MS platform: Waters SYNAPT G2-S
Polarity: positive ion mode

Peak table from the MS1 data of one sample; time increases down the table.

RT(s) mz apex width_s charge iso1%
371 261.127 2.5e4 11 1 10
371 428.037 2.3e4 11 1 13
371 444.559 1.6e4 21 2 30
371 425.586 9.6e3 15 2 39
371 869.137 9.1e3 11 2 60
371 790.103 5.3e3 21 1 31
371 445.116 4.2e3 21 1 22
371 888.115 3.4e3 23 1 36
371 508.003 3.3e3 11 1 13
371 341.093 3.2e3 11 1 17
371 410.026 3.2e3 13 1 13
371 436.573 2.9e3 17 2 31
371 441.145 2.4e3 11 1 14
371 806.068 1.9e3 11 1 24
371 861.147 1.7e3 19 2 92
371 241.101 1.4e3 13 - -
371 330.060 1.2e3 13 - -
371 750.108 1.0e3 17 - -
371 479.095 8.9e2 21 - -
371 159.059 7.5e2 11 - -
371 529.984 7.4e2 23 - -
371 263.082 5.1e2 21 - -
371 395.550 4.7e2 17 - -
371 559.057 4.6e2 17 - -
373 872.146 2.9e4 21 1 28
373 136.062 2.6e3 13 - -
373 768.169 1.5e3 13 - -
373 880.623 1.2e3 19 1 29
373 403.538 1.1e3 19 2 25
373 359.104 8.3e2 11 - -
373 437.073 7.8e2 15 2 81
373 423.134 6.6e2 13 - -
373 851.606 5.6e2 11 - -
373 769.364 4.8e2 13 - -
373 855.161 4.3e2 11 - -
373 850.238 3.7e2 15 2 86
375 463.127 3.0e3 17 1 18
375 872.638 4.7e2 19 - -
375 271.203 3.7e2 22 - -
378 832.156 6.4e2 11 - -
